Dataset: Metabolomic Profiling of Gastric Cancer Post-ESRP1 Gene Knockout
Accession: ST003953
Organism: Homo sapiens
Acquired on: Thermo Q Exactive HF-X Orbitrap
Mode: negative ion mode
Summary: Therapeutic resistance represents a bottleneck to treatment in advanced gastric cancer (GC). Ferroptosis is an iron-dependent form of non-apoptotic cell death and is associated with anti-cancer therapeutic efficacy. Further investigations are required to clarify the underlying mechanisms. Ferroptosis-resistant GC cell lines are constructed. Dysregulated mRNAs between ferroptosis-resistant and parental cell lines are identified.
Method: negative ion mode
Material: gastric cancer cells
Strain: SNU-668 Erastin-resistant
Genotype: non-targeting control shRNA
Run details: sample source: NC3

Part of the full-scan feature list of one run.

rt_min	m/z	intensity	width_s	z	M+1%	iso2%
6.13	402.6885	3.2e5	14	-	-	-
6.13	255.2327	2.3e6	3	1	16	-
6.13	325.1476	1.8e6	3	1	25	-
6.13	822.5628	1.2e6	16	-	-	-
6.13	215.1647	5.6e5	8	-	-	-
6.13	473.2984	4.7e5	2	-	-	-
6.13	199.7935	4.5e5	4	-	-	-
6.13	792.5306	3.6e5	4	-	-	-
6.13	716.5220	3.6e5	18	-	-	-
6.13	209.8889	3.0e5	6	-	-	-
6.14	277.1441	7.1e5	3	-	-	-
6.14	281.2483	6.7e5	3	-	-	-
6.14	380.2201	5.7e5	2	-	-	-
6.14	400.6913	4.7e5	7	-	-	-
6.14	832.5981	3.0e5	14	-	-	-
6.15	175.8389	6.0e5	13	-	-	-
6.15	233.1543	5.3e5	5	-	-	-
6.15	146.9990	3.8e5	5	-	-	-
6.15	288.7689	3.0e5	22	-	-	-
6.15	251.8379	2.9e5	13	-	-	-
6.16	820.5620	2.6e6	16	1	80	-
6.16	132.9224	2.2e6	3	-	-	-
6.16	203.7985	1.3e6	36	-	-	-
6.16	386.1636	8.0e5	5	-	-	-
6.16	173.8419	7.3e5	10	-	-	-
6.16	313.2381	4.7e5	16	-	-	-
6.16	788.4988	3.9e5	11	-	-	-
6.16	848.5840	3.4e5	4	-	-	-
6.16	170.8472	3.2e5	10	-	-	-
6.16	341.1422	3.2e5	2	-	-	-
6.16	854.5024	3.1e5	17	-	-	-
6.16	178.8331	2.9e5	5	-	-	-
6.17	176.8358	1.6e6	17	-	-	-
6.17	498.2619	1.0e6	3	-	-	-
6.17	823.5644	5.4e5	16	-	-	-
6.17	474.2617	4.8e5	3	-	-	-
6.17	358.7071	3.2e5	14	-	-	-
6.17	458.6500	3.1e5	12	-	-	-
6.18	208.8447	1.0e6	17	-	-	-
6.18	295.2275	8.7e5	4	-	-	-
6.18	616.9808	5.0e5	2	-	-	-
6.18	222.8294	4.8e5	18	-	-	-
6.18	241.1806	3.2e5	4	-	-	-
6.18	552.2851	3.0e5	3	-	-	-
6.19	794.5464	3.5e6	15	1	51	43
6.19	398.2653	1.6e6	2	1	28	-
6.19	400.1792	1.1e6	5	1	22	-
6.19	197.7964	8.8e5	15	-	-	-
6.19	221.1542	8.7e5	2	-	-	-
6.19	742.5380	7.1e5	15	1	60	-
6.19	324.7621	3.8e5	22	-	-	-
6.19	355.1111	3.4e5	4	-	-	-
6.19	138.0186	3.0e5	8	-	-	-
6.19	94.9074	3.0e5	10	-	-	-
6.20	524.2771	3.3e6	3	1	28	-
6.20	830.5907	1.4e6	17	-	-	-
6.20	805.5785	1.3e6	13	1	39	-
6.20	569.2719	9.8e5	4	1	38	-
6.20	122.8931	9.3e5	8	-	-	-
6.20	847.5808	6.0e5	9	-	-	-
6.20	461.2778	5.1e5	3	-	-	-
6.20	217.8651	4.4e5	8	-	-	-
6.20	199.7935	4.4e5	12	-	-	-
6.20	752.5360	3.3e5	10	-	-	-
6.21	197.8575	1.5e6	29	-	-	-
6.21	253.2170	7.3e5	3	-	-	-
6.21	494.2520	6.4e5	4	-	-	-
6.21	814.5148	5.8e5	7	1	63	59
6.21	512.2981	4.8e5	5	-	-	-
6.21	300.7486	4.2e5	18	-	-	-
6.21	852.5045	3.9e5	17	-	-	-
6.21	389.1998	3.6e5	2	-	-	-
6.21	174.8864	3.4e5	12	-	-	-
6.21	450.2619	3.3e6	3	1	23	-
6.21	159.8592	1.1e6	11	-	-	-
6.21	744.5540	1.1e6	13	-	-	-
6.21	309.1737	9.3e5	4	-	-	-
6.21	558.2359	8.3e5	4	-	-	-
6.21	578.3012	6.5e5	4	1	55	39
6.21	303.2328	6.0e5	3	-	-	-
6.21	588.3298	5.6e5	3	-	-	-
6.21	250.1446	5.2e5	4	-	-	-
6.21	173.9254	5.2e5	7	-	-	-
6.21	321.2432	4.2e5	2	-	-	-
6.21	353.1996	4.1e5	4	-	-	-
6.21	560.2321	3.6e5	2	-	-	-
6.21	130.0499	3.4e5	53	-	-	-
6.21	124.8902	3.4e5	7	-	-	-
6.21	585.2552	3.1e5	2	-	-	-
6.21	766.5141	3.0e5	9	-	-	-
6.22	804.5749	2.9e6	12	-	-	-
6.22	538.3139	2.8e6	4	1	28	-
6.22	297.2431	1.5e6	3	1	22	-
6.22	203.8438	9.9e5	7	-	-	-
6.22	215.8680	8.6e5	7	-	-	-
6.22	161.8490	6.9e5	6	-	-	-
6.22	211.8303	5.8e5	10	-	-	-
6.22	824.5428	4.6e5	5	-	-	-
6.22	677.2463	3.6e5	2	-	-	-
6.22	286.1843	3.5e5	4	-	-	-
6.22	381.9228	3.2e5	6	-	-	-
6.22	262.7642	2.9e5	11	-	-	-
6.23	327.1632	2.5e6	4	-	-	-
6.23	526.2929	2.0e6	3	1	34	-
6.23	520.2670	6.8e5	2	-	-	-
6.23	528.3078	6.8e5	3	1	34	-
6.23	555.2719	3.5e5	4	-	-	-
6.23	586.2444	3.3e5	4	-	-	-
6.23	460.6471	2.9e5	16	-	-	-
6.23	260.7672	2.9e5	9	-	-	-
6.24	369.1267	1.6e6	5	1	17	40
6.24	595.2877	1.6e6	4	1	25	-
6.24	360.2210	1.1e6	4	-	-	-
6.24	279.2327	9.2e5	4	-	-	-
6.24	481.2564	7.7e5	5	-	-	-
6.24	163.8460	5.7e5	14	-	-	-
6.24	534.2358	5.4e5	3	-	-	-
6.24	216.9335	4.7e5	14	-	-	-
6.24	319.8167	4.7e5	12	-	-	-
6.24	179.8915	4.6e5	7	-	-	-
6.24	213.8887	3.1e5	4	-	-	-
6.24	518.6058	3.1e5	5	-	-	-
6.24	340.7360	3.0e5	11	-	-	-
6.24	442.0889	2.9e5	5	-	-	-
6.25	504.3087	3.1e6	4	1	31	-
6.25	564.3295	2.6e6	4	1	34	-
6.25	408.2515	6.4e5	3	-	-	-
6.25	396.1455	6.4e5	6	-	-	-
6.25	410.2364	5.7e5	3	-	-	-
6.25	323.1682	5.5e5	6	-	-	-
6.25	581.3202	8.6e5	4	-	-	-
6.25	546.2823	7.7e5	4	-	-	-
6.25	328.1664	5.9e5	5	-	-	-
6.25	369.7517	3.2e5	19	-	-	-
6.25	283.1913	3.1e5	3	-	-	-
6.26	502.2932	2.0e6	4	1	27	-
6.26	284.2228	5.3e5	2	-	-	-
6.26	118.9257	4.4e5	8	-	-	-
6.27	386.2365	1.4e6	4	1	23	-
6.27	507.2716	1.4e6	4	1	31	-
6.27	621.3035	1.4e6	5	1	43	-
6.27	464.2772	5.4e5	3	-	-	-
6.27	125.8722	5.3e5	22	-	-	-
6.27	321.8135	4.4e5	13	-	-	-
6.27	883.5328	4.1e5	29	1	55	-
6.27	228.8129	3.5e5	19	-	-	-
6.27	750.5426	3.3e5	3	-	-	-
6.28	299.2588	1.8e6	3	1	15	-
6.28	243.1962	1.0e6	4	-	-	-
6.28	434.2669	9.7e5	3	-	-	-
6.28	338.2699	6.2e5	2	-	-	-
6.28	840.5305	5.2e5	5	-	-	-
6.28	224.8264	4.4e5	17	-	-	-
6.28	374.2465	4.1e5	3	-	-	-
6.28	201.9055	3.1e5	15	-	-	-
6.29	293.1791	1.7e6	4	1	16	-
6.29	410.1611	1.3e6	5	1	21	-
6.29	463.2930	1.3e6	2	-	-	-
6.29	580.3171	4.5e5	4	-	-	-
6.29	552.3297	3.7e5	3	-	-	-
6.29	530.3238	3.2e5	3	-	-	-
6.29	402.6883	3.2e5	3	-	-	-
6.29	383.1423	3.5e6	4	1	20	36
6.29	78.9177	2.8e6	24	-	-	-
6.29	422.2672	1.2e6	3	-	-	-
6.29	337.1841	8.6e5	5	-	-	-
6.29	269.2122	8.1e5	6	-	-	-
6.29	199.8553	7.4e5	32	-	-	-
6.29	736.5239	7.3e5	8	-	-	-
6.29	239.7601	6.5e5	19	-	-	-
6.29	297.2067	6.2e5	3	-	-	-
6.29	460.2827	6.0e5	3	-	-	-
6.29	393.1714	5.6e5	5	-	-	-
6.29	542.3007	5.3e5	3	-	-	-
6.29	441.1004	5.2e5	3	-	-	-
6.29	492.3088	3.9e5	4	-	-	-
6.30	659.5125	8.1e5	5	1	56	-
6.30	199.7536	7.3e5	23	-	-	-
6.30	768.5303	5.9e5	3	-	-	-
6.30	399.1162	4.5e5	4	-	-	-
6.30	841.5342	3.5e5	7	1	74	-
6.30	218.9648	3.3e5	13	-	-	-
6.31	709.5045	1.6e6	5	1	46	28
6.31	719.5340	9.9e5	5	1	51	-
6.31	319.2275	7.4e5	4	-	-	-
6.31	563.2708	6.6e5	3	-	-	-
6.31	255.2328	6.1e5	7	-	-	-
6.31	153.9024	4.0e5	13	-	-	-
6.31	164.8967	3.2e5	13	-	-	-
6.31	510.2358	2.8e5	2	-	-	-
6.32	522.2825	3.1e6	4	1	31	-
6.32	536.2516	2.2e6	3	1	25	37
6.32	195.7613	1.1e6	24	-	-	-
6.32	735.5204	9.4e5	4	-	-	-
6.32	183.0126	7.6e5	8	-	-	-
6.32	745.5547	5.8e5	19	-	-	-
6.32	356.2259	4.4e5	3	-	-	-
6.32	153.8333	3.7e5	25	-	-	-
6.32	302.7458	3.2e5	15	-	-	-
6.32	155.9005	3.2e5	23	-	-	-
